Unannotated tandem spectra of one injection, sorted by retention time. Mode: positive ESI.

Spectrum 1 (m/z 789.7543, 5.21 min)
msms <- data.frame(m_z = c(184.0708, 249.1421, 603.5401, 604.5356, 605.5496, 606.5598, 607.5612, 663.3679, 757.3838, 757.8779),
  ab = c(6, 7, 19, 16, 100, 34, 6, 7, 6, 6))

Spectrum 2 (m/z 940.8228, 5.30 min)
msms <- data.frame(m_z = c(187.0698, 204.0998, 480.2432, 560.7830, 593.3306, 628.5307, 743.3560, 781.3934, 873.4836, 918.8823),
  ab = c(64, 100, 82, 49, 76, 46, 44, 48, 59, 45))

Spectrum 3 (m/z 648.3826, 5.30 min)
msms <- data.frame(m_z = c(217.1371, 229.1555, 230.1548, 315.1623, 342.2385, 428.2422, 485.2722, 581.6214, 598.3522, 640.3647),
  ab = c(23, 100, 13, 16, 11, 12, 9, 9, 11, 10))

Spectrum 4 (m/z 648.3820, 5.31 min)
msms <- data.frame(m_z = c(228.1378, 229.1543, 230.1608, 284.1958, 315.1604, 357.1742, 485.2694, 598.3558, 645.1535, 646.1425),
  ab = c(9, 100, 12, 8, 11, 9, 8, 12, 17, 11))

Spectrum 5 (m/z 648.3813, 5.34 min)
msms <- data.frame(m_z = c(229.1541, 230.1557, 315.1687, 411.1005, 469.1214, 470.1139, 470.2554, 598.3455, 645.1559, 646.1530),
  ab = c(100, 22, 15, 23, 14, 18, 17, 22, 34, 85))

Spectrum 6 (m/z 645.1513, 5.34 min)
msms <- data.frame(m_z = c(229.1568, 234.1698, 407.1151, 411.0918, 429.1044, 433.1059, 451.1166, 469.1225, 514.2995, 645.1517),
  ab = c(73, 14, 17, 40, 16, 12, 13, 79, 16, 100))

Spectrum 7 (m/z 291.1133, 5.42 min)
msms <- data.frame(m_z = c(103.0558, 131.0473, 168.0877, 183.0914, 184.0738, 197.0385, 198.0444, 211.0834, 212.0921, 251.0924),
  ab = c(17, 50, 11, 50, 11, 84, 24, 100, 13, 11))

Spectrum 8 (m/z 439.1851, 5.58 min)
msms <- data.frame(m_z = c(120.0430, 144.0457, 170.0217, 188.0326, 203.1888, 206.0432, 207.0467, 319.1142, 365.1249, 383.1301),
  ab = c(21, 7, 12, 40, 6, 100, 12, 7, 6, 8))

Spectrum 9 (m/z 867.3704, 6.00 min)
msms <- data.frame(m_z = c(136.0757, 437.1993, 453.1660, 453.2335, 454.1691, 455.1727, 605.5433, 606.5503, 633.3145, 778.3540),
  ab = c(8, 12, 100, 12, 17, 9, 12, 25, 9, 8))

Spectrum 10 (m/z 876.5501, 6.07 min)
msms <- data.frame(m_z = c(101.0729, 215.1374, 264.2657, 282.2786, 437.1922, 438.1894, 444.3283, 462.3388, 463.3401, 842.7982),
  ab = c(10, 13, 30, 100, 17, 13, 28, 69, 10, 10))

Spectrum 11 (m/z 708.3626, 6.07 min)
msms <- data.frame(m_z = c(184.0735, 195.0271, 258.1485, 398.7573, 437.1915, 438.1954, 439.2116, 441.1454, 453.1631, 631.6292),
  ab = c(19, 11, 8, 8, 100, 12, 9, 8, 8, 8))

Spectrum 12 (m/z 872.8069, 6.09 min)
msms <- data.frame(m_z = c(306.1458, 343.1973, 437.1913, 453.1613, 454.1641, 455.1665, 462.3391, 790.0964, 794.4421, 833.7784),
  ab = c(27, 41, 53, 57, 52, 100, 23, 29, 17, 30))

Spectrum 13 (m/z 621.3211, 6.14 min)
msms <- data.frame(m_z = c(136.0747, 158.0987, 249.1625, 277.1552, 283.0182, 361.2814, 362.2785, 363.3020, 424.0590, 619.2837),
  ab = c(93, 39, 36, 66, 96, 100, 76, 31, 34, 60))

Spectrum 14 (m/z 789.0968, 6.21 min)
msms <- data.frame(m_z = c(184.0719, 488.2557, 489.2561, 559.2980, 603.5294, 604.5307, 605.5466, 606.5535, 607.5535, 672.3780),
  ab = c(14, 17, 7, 10, 21, 13, 100, 46, 9, 8))

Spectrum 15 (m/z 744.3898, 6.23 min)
msms <- data.frame(m_z = c(136.0765, 184.0741, 277.1527, 332.1528, 348.1846, 603.5290, 605.5496, 606.5607, 725.8936, 742.5670),
  ab = c(25, 56, 94, 28, 28, 49, 100, 34, 26, 27))

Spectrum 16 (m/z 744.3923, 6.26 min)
msms <- data.frame(m_z = c(86.0964, 136.0758, 184.0720, 277.1559, 569.3152, 595.8295, 603.5394, 605.5507, 606.5583, 742.5737),
  ab = c(19, 22, 46, 29, 13, 13, 19, 100, 26, 20))

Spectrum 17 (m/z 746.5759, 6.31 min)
msms <- data.frame(m_z = c(91.0584, 182.0856, 184.0729, 283.1252, 361.2708, 603.5348, 604.5328, 605.5505, 606.5548, 607.5542),
  ab = c(8, 11, 45, 15, 17, 19, 9, 100, 39, 12))

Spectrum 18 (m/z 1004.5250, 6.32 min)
msms <- data.frame(m_z = c(101.0677, 136.0736, 283.1282, 414.1686, 415.1758, 866.8109, 910.4946, 965.1736, 965.5136, 1004.5275),
  ab = c(24, 26, 81, 100, 35, 31, 17, 17, 21, 21))

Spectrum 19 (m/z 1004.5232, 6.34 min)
msms <- data.frame(m_z = c(104.0506, 136.0754, 283.1275, 295.1144, 343.2011, 414.1696, 513.2384, 514.2332, 965.1691, 1004.5195),
  ab = c(17, 25, 91, 13, 14, 100, 35, 17, 15, 29))

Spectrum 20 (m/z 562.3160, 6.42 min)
msms <- data.frame(m_z = c(162.0205, 284.2400, 285.2399, 312.2335, 330.2456, 370.2401, 387.2678, 388.2621, 415.2587, 487.2830),
  ab = c(18, 100, 19, 11, 16, 34, 34, 13, 18, 12))

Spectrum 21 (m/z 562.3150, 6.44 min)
msms <- data.frame(m_z = c(146.9807, 162.0184, 284.2393, 285.2476, 330.2453, 370.2423, 371.2431, 387.2693, 415.2650, 487.2740),
  ab = c(13, 48, 100, 29, 54, 52, 12, 53, 19, 17))

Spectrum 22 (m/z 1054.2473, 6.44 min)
msms <- data.frame(m_z = c(147.0756, 213.0909, 341.1551, 358.1704, 359.1715, 471.2595, 566.3212, 744.7005, 784.8755, 1005.2608),
  ab = c(7, 5, 5, 100, 21, 8, 9, 5, 4, 5))

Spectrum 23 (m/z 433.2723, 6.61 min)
msms <- data.frame(m_z = c(116.0158, 116.0468, 144.0100, 162.0195, 226.2538, 241.1955, 267.2165, 284.2393, 285.2368, 328.2318),
  ab = c(39, 19, 16, 9, 33, 9, 9, 100, 19, 10))

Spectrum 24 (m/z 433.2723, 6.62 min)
msms <- data.frame(m_z = c(102.0384, 116.0190, 144.0122, 226.2496, 241.1966, 250.2472, 268.2097, 284.2405, 285.2418, 387.2684),
  ab = c(12, 18, 8, 11, 10, 13, 8, 100, 26, 13))

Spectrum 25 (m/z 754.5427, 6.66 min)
msms <- data.frame(m_z = c(184.0699, 260.1957, 268.2253, 282.2782, 339.2876, 382.2695, 383.2751, 467.3647, 495.3525, 754.5419),
  ab = c(9, 8, 9, 13, 9, 40, 6, 12, 14, 100))

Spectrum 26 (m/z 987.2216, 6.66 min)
msms <- data.frame(m_z = c(147.0750, 212.1060, 358.1711, 386.1907, 462.2962, 471.2583, 504.3286, 518.3423, 529.6291, 617.2823),
  ab = c(11, 9, 100, 10, 58, 15, 11, 11, 11, 9))

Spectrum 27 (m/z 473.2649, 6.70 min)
msms <- data.frame(m_z = c(313.2727, 353.2582, 364.9661, 375.1570, 415.2229, 433.2304, 433.2971, 434.2340, 449.1956, 467.2073),
  ab = c(25, 5, 7, 5, 22, 100, 5, 9, 5, 9))

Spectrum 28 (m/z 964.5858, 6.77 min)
msms <- data.frame(m_z = c(313.2720, 339.2892, 340.2921, 341.2910, 480.3078, 481.3100, 482.3205),
  ab = c(3, 100, 26, 3, 25, 11, 2))

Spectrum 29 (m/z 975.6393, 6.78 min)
msms <- data.frame(m_z = c(104.1039, 184.0739, 264.2691, 478.3302, 496.3392, 497.3370, 522.3530, 523.3616, 544.3322, 545.3322),
  ab = c(10, 42, 9, 8, 100, 23, 77, 24, 17, 9))

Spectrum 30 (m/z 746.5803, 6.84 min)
msms <- data.frame(m_z = c(184.0728, 185.0782, 186.0744, 339.2862, 361.2748, 603.5344, 604.5496, 605.5516, 606.5546, 607.5583),
  ab = c(100, 4, 2, 5, 4, 10, 4, 43, 13, 7))

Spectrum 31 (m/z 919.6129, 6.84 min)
msms <- data.frame(m_z = c(339.2872, 397.2669, 398.2773, 422.3133, 440.3109, 441.3205, 462.2993, 480.3068, 481.3095, 482.3529),
  ab = c(24, 16, 6, 10, 63, 16, 23, 100, 29, 7))

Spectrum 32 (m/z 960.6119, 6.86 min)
msms <- data.frame(m_z = c(339.2890, 340.2899, 419.2530, 462.2959, 463.2988, 480.3067, 481.3096, 482.3151, 482.3611, 483.3629),
  ab = c(27, 7, 4, 17, 6, 100, 33, 4, 32, 8))

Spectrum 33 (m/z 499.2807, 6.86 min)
msms <- data.frame(m_z = c(104.1059, 124.9985, 184.0706, 339.2906, 441.2333, 457.1981, 459.2462, 460.2560, 475.2124, 482.3598),
  ab = c(15, 5, 29, 19, 13, 8, 100, 5, 28, 7))

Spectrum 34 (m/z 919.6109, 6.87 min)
msms <- data.frame(m_z = c(339.2884, 340.2928, 438.2965, 439.3012, 440.3034, 462.2956, 480.3067, 481.3083, 482.3575, 483.3641),
  ab = c(49, 9, 45, 8, 7, 20, 100, 32, 45, 14))

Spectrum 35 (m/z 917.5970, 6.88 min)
msms <- data.frame(m_z = c(339.2869, 340.2885, 420.2817, 438.2957, 439.2996, 462.2957, 480.3071, 481.3104, 482.3586, 483.3648),
  ab = c(48, 11, 7, 46, 11, 23, 100, 27, 43, 8))

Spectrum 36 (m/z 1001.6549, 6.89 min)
msms <- data.frame(m_z = c(104.1049, 184.0724, 339.2905, 480.3369, 482.3569, 483.3643, 522.3528, 523.3559, 524.3652, 544.3380),
  ab = c(4, 5, 2, 3, 19, 5, 100, 25, 4, 3))

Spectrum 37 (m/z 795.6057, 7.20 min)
msms <- data.frame(m_z = c(184.0715, 185.0731, 186.0755, 605.5455, 606.5527, 607.5574, 608.5592, 655.5693, 657.5587, 795.5983),
  ab = c(100, 12, 2, 3, 21, 28, 4, 4, 2, 4))

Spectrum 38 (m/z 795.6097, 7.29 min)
msms <- data.frame(m_z = c(184.0719, 185.0782, 342.2975, 605.5421, 606.5504, 607.5519, 608.5563, 609.5522, 655.5728, 795.6027),
  ab = c(100, 4, 3, 4, 20, 11, 5, 2, 3, 6))

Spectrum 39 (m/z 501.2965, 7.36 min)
msms <- data.frame(m_z = c(120.9625, 341.3013, 342.3084, 346.9590, 361.2762, 443.2527, 461.2611, 462.2622, 477.2339, 495.2346),
  ab = c(3, 12, 4, 3, 4, 13, 100, 8, 7, 4))

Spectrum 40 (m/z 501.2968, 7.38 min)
msms <- data.frame(m_z = c(194.9998, 341.3015, 342.3034, 361.2732, 443.2514, 459.2159, 461.2612, 462.2647, 477.2296, 495.2401),
  ab = c(5, 10, 3, 5, 15, 3, 100, 6, 5, 4))

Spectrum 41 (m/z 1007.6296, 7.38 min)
msms <- data.frame(m_z = c(104.1048, 184.0731, 341.3055, 464.3117, 482.3219, 483.3269, 524.3702, 525.3717, 526.2921, 526.3737),
  ab = c(3, 6, 7, 5, 29, 7, 100, 29, 3, 7))

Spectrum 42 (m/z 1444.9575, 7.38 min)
msms <- data.frame(m_z = c(464.3119, 482.3218, 483.3233, 524.3744, 525.3657, 603.3511, 960.6703, 963.6398, 964.6494, 965.6526),
  ab = c(4, 100, 20, 8, 7, 3, 3, 39, 15, 4))

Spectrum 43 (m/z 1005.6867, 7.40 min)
msms <- data.frame(m_z = c(184.0720, 341.3021, 482.3227, 483.3319, 506.3607, 524.3687, 525.3718, 526.3780, 546.3518),
  ab = c(3, 3, 10, 3, 2, 100, 27, 3, 2))

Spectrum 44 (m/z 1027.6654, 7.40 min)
msms <- data.frame(m_z = c(104.1045, 361.2714, 487.2849, 504.2979, 524.3656, 525.3867, 546.3517, 547.3546, 550.3870, 551.3981),
  ab = c(10, 12, 8, 26, 32, 19, 100, 30, 8, 8))

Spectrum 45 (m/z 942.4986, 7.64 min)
msms <- data.frame(m_z = c(274.0915, 292.1045, 366.1380, 520.5026, 521.5099, 528.1882, 569.2221, 657.2349, 658.2377, 844.6218),
  ab = c(24, 25, 100, 26, 19, 12, 28, 42, 34, 15))

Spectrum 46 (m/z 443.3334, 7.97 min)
msms <- data.frame(m_z = c(123.0384, 123.0825, 148.1048, 164.1421, 203.1054, 213.9719, 216.9731, 230.9347, 425.8047, 443.3361),
  ab = c(8, 10, 7, 6, 6, 7, 10, 8, 7, 100))

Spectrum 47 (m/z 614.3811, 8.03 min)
msms <- data.frame(m_z = c(138.0538, 168.0638, 186.0753, 204.0854, 264.2679, 265.2710, 366.1376, 502.4998, 520.5073, 521.5126),
  ab = c(97, 43, 33, 45, 100, 18, 38, 20, 62, 23))

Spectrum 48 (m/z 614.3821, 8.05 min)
msms <- data.frame(m_z = c(138.0529, 168.0643, 186.0747, 204.0854, 264.2669, 366.1383, 502.4972, 503.5010, 520.5078, 521.5100),
  ab = c(83, 59, 22, 47, 100, 32, 29, 14, 51, 26))

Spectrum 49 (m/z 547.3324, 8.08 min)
msms <- data.frame(m_z = c(184.0701, 263.0459, 319.1076, 320.1077, 372.3615, 375.1707, 376.1732, 431.2398, 432.2450, 487.2999),
  ab = c(15, 9, 49, 15, 12, 100, 12, 34, 9, 10))

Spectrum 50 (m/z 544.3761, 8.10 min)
msms <- data.frame(m_z = c(184.0779, 263.0453, 319.1121, 320.1194, 372.3613, 375.1700, 376.1845, 390.3797, 431.2331, 487.3043),
  ab = c(7, 13, 30, 7, 32, 100, 12, 9, 27, 7))

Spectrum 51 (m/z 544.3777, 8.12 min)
msms <- data.frame(m_z = c(130.0810, 135.1201, 263.0415, 284.2905, 319.1073, 375.1694, 376.1716, 390.3768, 431.2317, 432.2369),
  ab = c(6, 6, 10, 6, 29, 100, 17, 9, 36, 6))

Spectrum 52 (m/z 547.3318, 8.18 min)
msms <- data.frame(m_z = c(111.1176, 263.0466, 319.1073, 337.1104, 375.1704, 376.1736, 431.2412, 432.2375, 487.2917, 509.2811),
  ab = c(8, 12, 43, 10, 100, 45, 22, 9, 15, 8))

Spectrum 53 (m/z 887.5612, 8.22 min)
msms <- data.frame(m_z = c(184.0723, 283.0180, 341.3088, 342.3068, 625.5201, 627.5336, 628.5328, 629.5441, 630.5527, 884.7605),
  ab = c(41, 32, 45, 16, 14, 100, 32, 34, 21, 16))

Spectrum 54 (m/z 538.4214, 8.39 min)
msms <- data.frame(m_z = c(86.0934, 104.1061, 124.9976, 184.0713, 185.0699, 266.2822, 284.2900, 522.5247, 523.5204, 538.4235),
  ab = c(7, 71, 36, 100, 7, 7, 15, 7, 7, 65))

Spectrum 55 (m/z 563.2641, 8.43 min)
msms <- data.frame(m_z = c(97.1005, 104.1053, 106.1164, 125.0013, 184.0726, 184.1036, 267.1305, 338.1779, 504.2485, 563.2692),
  ab = c(8, 36, 5, 7, 66, 6, 6, 5, 7, 100))

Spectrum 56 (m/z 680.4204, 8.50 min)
msms <- data.frame(m_z = c(119.0806, 184.0724, 203.1278, 418.1745, 495.4108, 538.5372, 663.4537, 677.4047, 678.4584, 680.4203),
  ab = c(2, 35, 2, 2, 4, 2, 2, 3, 3, 100))

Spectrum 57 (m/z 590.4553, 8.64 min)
msms <- data.frame(m_z = c(104.1063, 105.1089, 124.9984, 184.0721, 256.0820, 359.2814, 530.3503, 587.5515, 588.4381, 590.4542),
  ab = c(78, 13, 17, 100, 7, 7, 12, 8, 36, 77))

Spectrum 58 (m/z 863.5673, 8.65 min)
msms <- data.frame(m_z = c(184.0731, 185.0786, 389.3016, 599.5065, 600.5042, 601.5239, 603.5342, 604.5298, 605.5484, 606.5463),
  ab = c(100, 12, 9, 14, 14, 16, 72, 20, 54, 20))

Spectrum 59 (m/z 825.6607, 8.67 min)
msms <- data.frame(m_z = c(184.0728, 185.0750, 186.0744, 821.6242, 822.6321, 823.6331, 825.6555),
  ab = c(100, 6, 3, 5, 15, 11, 8))

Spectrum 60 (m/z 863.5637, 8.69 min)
msms <- data.frame(m_z = c(135.1172, 184.0712, 185.0768, 505.3260, 602.5235, 603.5364, 604.5354, 605.5469, 606.5531, 607.5538),
  ab = c(9, 99, 14, 10, 8, 100, 62, 57, 21, 8))

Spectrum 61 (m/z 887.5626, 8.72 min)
msms <- data.frame(m_z = c(184.0716, 283.0177, 339.2910, 341.2991, 625.5098, 626.5322, 627.5359, 628.5335, 629.5463, 630.5678),
  ab = c(100, 37, 16, 30, 15, 15, 64, 34, 50, 22))

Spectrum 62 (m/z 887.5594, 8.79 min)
msms <- data.frame(m_z = c(184.0704, 283.0213, 341.3060, 626.5273, 627.5352, 628.5383, 629.5532, 630.5513, 883.7364, 884.6083),
  ab = c(100, 28, 22, 13, 63, 27, 56, 17, 14, 14))

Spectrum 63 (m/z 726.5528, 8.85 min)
msms <- data.frame(m_z = c(184.0725, 337.2735, 339.2872, 361.2711, 363.2873, 392.2956, 542.4893, 543.4941, 666.4841, 667.4850),
  ab = c(56, 80, 65, 34, 22, 24, 71, 32, 100, 32))

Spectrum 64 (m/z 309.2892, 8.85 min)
msms <- data.frame(m_z = c(84.0673, 97.0602, 97.1238, 98.0447, 109.0977, 111.0525, 150.1252, 239.2145, 268.2295, 309.2903),
  ab = c(7, 9, 9, 21, 6, 19, 8, 9, 8, 100))

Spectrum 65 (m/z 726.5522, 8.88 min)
msms <- data.frame(m_z = c(184.0718, 337.2724, 339.2901, 361.2722, 392.2907, 542.4885, 543.4930, 666.4826, 667.4849, 726.5555),
  ab = c(47, 70, 53, 35, 25, 99, 30, 100, 39, 24))

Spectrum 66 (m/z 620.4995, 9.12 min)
msms <- data.frame(m_z = c(104.1046, 104.1310, 117.0915, 184.0738, 237.0762, 239.0555, 274.1510, 477.9953, 540.0021, 620.5027),
  ab = c(100, 23, 25, 99, 22, 23, 25, 23, 32, 55))

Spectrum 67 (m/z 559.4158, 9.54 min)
msms <- data.frame(m_z = c(165.1604, 177.0880, 178.0930, 193.1197, 221.1082, 228.1332, 240.1350, 309.2008, 309.2769, 441.3191),
  ab = c(9, 100, 25, 27, 17, 8, 10, 9, 9, 9))

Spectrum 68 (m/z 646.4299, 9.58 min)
msms <- data.frame(m_z = c(198.1116, 234.1538, 235.1527, 262.1402, 280.1532, 281.1618, 404.2451, 586.4145, 588.4490, 646.4293),
  ab = c(10, 12, 13, 10, 15, 11, 10, 18, 10, 100))

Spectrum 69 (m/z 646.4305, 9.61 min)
msms <- data.frame(m_z = c(224.0934, 225.1105, 234.1464, 280.1536, 362.1565, 474.2760, 584.3951, 586.4013, 644.4324, 646.4281),
  ab = c(11, 11, 24, 9, 19, 11, 12, 13, 17, 100))

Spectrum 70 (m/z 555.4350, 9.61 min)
msms <- data.frame(m_z = c(175.0867, 181.1199, 182.1278, 208.1341, 226.1476, 234.1167, 236.1270, 237.1306, 252.1206, 446.2513),
  ab = c(7, 43, 9, 38, 7, 12, 100, 13, 10, 7))

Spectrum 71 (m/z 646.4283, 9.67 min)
msms <- data.frame(m_z = c(184.0724, 244.1265, 280.1530, 281.1550, 284.1484, 467.5298, 526.3867, 534.2899, 586.4048, 646.4270),
  ab = c(10, 7, 15, 9, 7, 7, 9, 8, 19, 100))

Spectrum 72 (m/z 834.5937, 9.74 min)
msms <- data.frame(m_z = c(184.0718, 185.0758, 236.2355, 264.2678, 265.2707, 282.2781, 474.4648, 492.4753, 493.4785, 834.5983),
  ab = c(100, 8, 27, 39, 6, 6, 12, 47, 14, 7))

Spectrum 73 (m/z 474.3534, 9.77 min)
msms <- data.frame(m_z = c(229.1006, 249.0661, 305.1284, 306.1352, 361.1912, 362.1971, 362.2264, 363.2331, 417.2527, 474.3496),
  ab = c(9, 61, 88, 23, 100, 24, 19, 10, 12, 36))

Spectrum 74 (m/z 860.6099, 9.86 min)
msms <- data.frame(m_z = c(184.0721, 185.0747, 262.2513, 263.2557, 500.4823, 501.4879, 518.4899, 519.4955, 842.5887, 843.5979),
  ab = c(100, 9, 30, 10, 12, 7, 60, 16, 6, 9))

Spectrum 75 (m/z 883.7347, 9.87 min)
msms <- data.frame(m_z = c(124.9969, 184.0724, 185.0756, 186.0840, 879.7114, 880.7137, 881.7048, 883.7263),
  ab = c(3, 100, 13, 2, 6, 10, 5, 6))

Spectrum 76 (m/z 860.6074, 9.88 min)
msms <- data.frame(m_z = c(184.0722, 250.2529, 262.2528, 263.2560, 280.2616, 500.4820, 518.4911, 519.4938, 520.4974, 842.5972),
  ab = c(92, 13, 87, 14, 14, 25, 100, 45, 11, 17))

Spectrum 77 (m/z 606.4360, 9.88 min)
msms <- data.frame(m_z = c(217.1198, 235.1300, 258.1475, 276.1567, 322.1648, 336.1822, 382.1917, 434.2901, 494.3107, 606.4328),
  ab = c(24, 29, 50, 100, 59, 42, 17, 34, 24, 44))

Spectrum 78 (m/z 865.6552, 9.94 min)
msms <- data.frame(m_z = c(97.0995, 123.0418, 139.1099, 184.0729, 185.0733, 250.2475, 263.2518, 808.5633, 863.6407, 865.6510),
  ab = c(6, 6, 10, 100, 13, 5, 12, 5, 7, 9))

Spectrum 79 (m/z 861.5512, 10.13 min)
msms <- data.frame(m_z = c(184.0736, 185.0762, 415.1732, 471.2414, 472.2392, 527.3003, 528.3074, 563.2267, 564.2293, 637.3016),
  ab = c(100, 14, 19, 20, 12, 18, 10, 8, 8, 12))

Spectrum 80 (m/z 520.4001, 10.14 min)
msms <- data.frame(m_z = c(181.1235, 184.0712, 191.1077, 232.1347, 250.1425, 251.1469, 278.1448, 296.1504, 408.2758, 520.3983),
  ab = c(6, 7, 26, 14, 100, 9, 23, 25, 10, 47))

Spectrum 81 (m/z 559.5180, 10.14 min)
msms <- data.frame(m_z = c(216.1799, 311.2912, 559.5206),
  ab = c(4, 16, 100))

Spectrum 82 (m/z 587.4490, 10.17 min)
msms <- data.frame(m_z = c(177.0864, 178.0880, 193.1198, 235.1731, 281.1707, 309.2044, 337.2332, 382.2665, 441.3212, 469.3477),
  ab = c(100, 19, 41, 7, 26, 27, 27, 8, 9, 7))

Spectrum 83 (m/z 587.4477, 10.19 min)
msms <- data.frame(m_z = c(144.0811, 177.0879, 193.1223, 194.1151, 211.0585, 281.1758, 326.2330, 337.2317, 338.2375, 441.3251),
  ab = c(7, 100, 25, 8, 7, 11, 7, 7, 10, 11))

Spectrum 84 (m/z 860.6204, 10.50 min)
msms <- data.frame(m_z = c(184.0717, 185.0760, 387.2863, 677.5091, 797.5443, 848.5437, 856.6849, 856.7271, 857.7064, 858.7000),
  ab = c(100, 13, 13, 8, 8, 10, 9, 11, 8, 14))

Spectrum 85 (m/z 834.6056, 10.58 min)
msms <- data.frame(m_z = c(117.0920, 146.9782, 184.0724, 185.0770, 361.2694, 389.3051, 651.5327, 777.5284, 831.6906, 834.6010),
  ab = c(6, 8, 100, 10, 12, 6, 6, 6, 6, 17))

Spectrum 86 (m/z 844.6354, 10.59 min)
msms <- data.frame(m_z = c(117.1007, 175.1332, 184.0721, 327.2859, 331.1795, 780.5413, 785.5417, 788.5505, 789.5790, 842.5975),
  ab = c(4, 10, 100, 5, 5, 5, 16, 4, 8, 6))

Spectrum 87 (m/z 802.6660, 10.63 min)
msms <- data.frame(m_z = c(146.9801, 184.0723, 185.0730, 361.2709, 623.5068, 745.4962, 747.4869, 798.6487, 799.6462, 800.6472),
  ab = c(5, 100, 11, 5, 4, 2, 5, 3, 3, 7))

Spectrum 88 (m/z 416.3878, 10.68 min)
msms <- data.frame(m_z = c(110.0967, 124.9915, 151.0937, 160.0695, 235.1785, 329.2868, 341.1447, 416.3886),
  ab = c(8, 9, 15, 9, 5, 8, 6, 100))

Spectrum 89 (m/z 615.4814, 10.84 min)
msms <- data.frame(m_z = c(177.0878, 178.0890, 179.1038, 193.1210, 237.1451, 309.2051, 337.2384, 353.2639, 469.3462, 497.3784),
  ab = c(100, 14, 18, 61, 14, 19, 47, 11, 13, 13))

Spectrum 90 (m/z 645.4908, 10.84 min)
msms <- data.frame(m_z = c(156.9991, 177.0876, 178.0850, 193.1154, 265.1794, 309.2040, 310.2151, 337.2356, 469.3506, 470.3660),
  ab = c(6, 100, 10, 19, 21, 9, 7, 17, 16, 7))

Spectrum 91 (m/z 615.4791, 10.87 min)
msms <- data.frame(m_z = c(177.0870, 178.0893, 193.1172, 209.1545, 309.2035, 310.2083, 337.2330, 338.2369, 383.2451, 469.3492),
  ab = c(100, 10, 28, 4, 14, 5, 36, 6, 4, 10))

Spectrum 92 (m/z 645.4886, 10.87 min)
msms <- data.frame(m_z = c(177.0861, 193.1223, 221.1189, 265.1742, 266.1782, 304.1615, 309.2058, 337.2347, 378.2188, 469.3474),
  ab = c(100, 22, 10, 22, 11, 12, 33, 21, 8, 15))

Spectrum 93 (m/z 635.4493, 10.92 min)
msms <- data.frame(m_z = c(221.2350, 258.1099, 268.3037, 270.3053, 521.3054, 522.3070, 616.6387, 617.6394, 633.4324, 635.4521),
  ab = c(9, 9, 45, 17, 18, 11, 28, 16, 32, 100))

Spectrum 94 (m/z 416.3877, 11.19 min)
msms <- data.frame(m_z = c(137.1029, 150.0893, 151.0969, 152.1004, 164.1006, 191.1063, 192.1412, 234.1918, 413.3386, 416.3888),
  ab = c(1, 25, 9, 2, 2, 1, 1, 1, 2, 100))

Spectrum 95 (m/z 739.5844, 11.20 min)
msms <- data.frame(m_z = c(146.9804, 184.0717, 185.0763, 186.0752, 308.1451, 599.5093, 601.5187, 683.4976, 736.5757, 737.5722),
  ab = c(9, 100, 29, 9, 14, 4, 6, 11, 4, 3))

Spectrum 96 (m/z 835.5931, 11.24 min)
msms <- data.frame(m_z = c(184.0721, 185.0725, 651.5264, 775.5179, 777.5246, 831.5646, 831.6180, 832.5789, 833.6045, 835.5965),
  ab = c(100, 27, 28, 17, 19, 22, 21, 19, 18, 54))

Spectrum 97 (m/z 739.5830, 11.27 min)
msms <- data.frame(m_z = c(184.0724, 185.0751, 186.0767, 306.1318, 308.1487, 326.1579, 537.5219, 601.5132, 683.4879, 737.4746),
  ab = c(100, 22, 9, 11, 48, 6, 6, 12, 7, 93))

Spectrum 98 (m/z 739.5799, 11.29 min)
msms <- data.frame(m_z = c(146.9791, 184.0720, 185.0748, 186.0777, 290.1416, 308.1501, 309.1504, 326.1599, 683.5025, 737.4764),
  ab = c(5, 98, 12, 5, 6, 52, 8, 10, 11, 100))

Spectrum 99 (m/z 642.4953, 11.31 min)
msms <- data.frame(m_z = c(115.0746, 142.0908, 145.0572, 149.0601, 183.0664, 211.0587, 229.0722, 282.2805, 341.2133, 639.4061),
  ab = c(6, 6, 7, 11, 7, 100, 9, 12, 6, 7))

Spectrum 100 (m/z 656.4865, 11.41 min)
msms <- data.frame(m_z = c(225.0881, 264.1221, 265.1285, 282.1303, 317.2064, 432.2383, 544.3589, 545.3664, 546.3652, 656.4863),
  ab = c(12, 53, 26, 22, 13, 14, 17, 25, 31, 100))

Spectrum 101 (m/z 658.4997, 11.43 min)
msms <- data.frame(m_z = c(225.0763, 432.2341, 433.2389, 434.2497, 544.3630, 546.3798, 547.3793, 655.4993, 656.4844, 658.5001),
  ab = c(7, 5, 4, 8, 12, 16, 5, 4, 48, 100))

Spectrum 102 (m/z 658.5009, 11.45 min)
msms <- data.frame(m_z = c(225.0797, 227.0891, 265.1211, 432.2290, 434.2574, 544.3613, 546.3687, 655.4880, 656.4852, 658.4996),
  ab = c(4, 6, 4, 3, 6, 12, 14, 4, 30, 100))

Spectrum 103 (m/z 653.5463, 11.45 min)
msms <- data.frame(m_z = c(147.1138, 190.1214, 192.1368, 262.1050, 264.1232, 265.1268, 280.1191, 282.1328, 283.1300, 544.3621),
  ab = c(10, 9, 12, 65, 100, 14, 10, 31, 8, 18))

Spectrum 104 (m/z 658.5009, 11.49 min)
msms <- data.frame(m_z = c(225.0793, 264.1183, 434.2527, 435.2524, 546.3754, 547.3760, 548.3879, 655.4736, 656.4850, 658.5016),
  ab = c(4, 2, 8, 4, 24, 7, 3, 3, 5, 100))

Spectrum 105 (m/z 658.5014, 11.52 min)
msms <- data.frame(m_z = c(227.0899, 228.0932, 265.1259, 317.1987, 434.2500, 437.2173, 546.3787, 547.3804, 548.3907, 658.4999),
  ab = c(2, 1, 2, 2, 8, 2, 26, 9, 2, 100))

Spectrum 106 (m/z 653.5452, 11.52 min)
msms <- data.frame(m_z = c(163.1150, 190.1228, 192.1379, 218.1165, 225.0737, 236.1311, 264.1226, 265.1276, 282.1324, 283.1362),
  ab = c(9, 16, 17, 6, 8, 12, 100, 24, 20, 9))

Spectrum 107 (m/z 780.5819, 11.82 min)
msms <- data.frame(m_z = c(146.9845, 184.0725, 361.2748, 387.2875, 389.3022, 390.3036, 392.2979, 641.5876, 721.4763, 723.5068),
  ab = c(4, 100, 9, 6, 10, 5, 4, 6, 8, 9))

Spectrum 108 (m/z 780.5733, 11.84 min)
msms <- data.frame(m_z = c(146.9812, 184.0725, 361.2750, 387.2918, 389.3070, 577.5185, 597.4866, 599.5020, 721.4687, 723.4961),
  ab = c(10, 100, 6, 6, 7, 5, 6, 9, 4, 7))

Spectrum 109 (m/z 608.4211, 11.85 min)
msms <- data.frame(m_z = c(109.0634, 113.0601, 161.0885, 310.3167, 348.2970, 377.2683, 378.2603, 433.2099, 547.2292, 608.4211),
  ab = c(3, 5, 3, 3, 3, 4, 3, 3, 3, 100))

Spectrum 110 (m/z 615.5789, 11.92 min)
msms <- data.frame(m_z = c(104.1061, 179.1045, 181.0844, 195.0948, 239.1239, 283.2605, 297.1316, 323.1646, 397.1840, 615.5801),
  ab = c(6, 7, 7, 6, 6, 8, 6, 8, 6, 100))

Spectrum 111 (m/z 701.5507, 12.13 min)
msms <- data.frame(m_z = c(95.0844, 184.0719, 232.1218, 282.2870, 333.2003, 337.2693, 338.2754, 339.2906, 340.2873, 517.4984),
  ab = c(4, 100, 4, 4, 13, 13, 7, 8, 4, 4))

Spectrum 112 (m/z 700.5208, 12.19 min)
msms <- data.frame(m_z = c(98.9884, 146.9802, 184.0720, 205.1919, 337.2734, 495.4343, 517.4173, 518.4319, 560.4970, 641.4089),
  ab = c(13, 18, 100, 8, 17, 17, 19, 12, 8, 12))

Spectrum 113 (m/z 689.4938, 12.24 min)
msms <- data.frame(m_z = c(138.0632, 179.0652, 184.0750, 185.0764, 241.0695, 283.2546, 465.2519, 577.3664, 578.3661, 689.4886),
  ab = c(8, 6, 40, 7, 11, 7, 11, 38, 10, 100))

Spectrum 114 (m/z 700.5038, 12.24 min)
msms <- data.frame(m_z = c(104.1096, 146.9795, 184.0713, 333.2038, 335.2152, 337.2730, 339.2883, 364.2625, 518.4248, 641.4269),
  ab = c(8, 17, 100, 7, 8, 17, 35, 8, 7, 10))

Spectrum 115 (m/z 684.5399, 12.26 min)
msms <- data.frame(m_z = c(149.0575, 175.0372, 193.0500, 221.0452, 239.0533, 240.0521, 241.0653, 257.0732, 258.0672, 296.1255),
  ab = c(33, 11, 11, 25, 100, 17, 16, 12, 16, 11))

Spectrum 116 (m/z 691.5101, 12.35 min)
msms <- data.frame(m_z = c(184.0733, 198.0901, 242.0832, 465.2362, 577.3693, 578.3608, 579.3785, 580.3915, 689.4899, 691.5105),
  ab = c(29, 5, 4, 4, 28, 6, 19, 6, 83, 100))

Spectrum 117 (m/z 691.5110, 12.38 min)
msms <- data.frame(m_z = c(163.0768, 184.0732, 241.0818, 465.2575, 467.2594, 577.3679, 579.3865, 580.3891, 689.4978, 691.5111),
  ab = c(2, 21, 2, 3, 3, 6, 13, 8, 32, 100))

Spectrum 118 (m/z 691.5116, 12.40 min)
msms <- data.frame(m_z = c(184.0725, 345.2189, 468.2621, 577.3678, 578.3676, 579.3833, 580.4067, 581.4004, 689.4970, 691.5109),
  ab = c(9, 2, 1, 4, 2, 8, 2, 1, 19, 100))

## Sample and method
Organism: Homo sapiens
Mass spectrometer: maXis
Run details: extract: ethyl acetate and methanol; material: sputum; method: Bruker maXis Impact II, C18 reversed-phase LC-MS/MS; clinical group: cystic fibrosis
Data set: Longitudinal CF Sputum Samples
MassIVE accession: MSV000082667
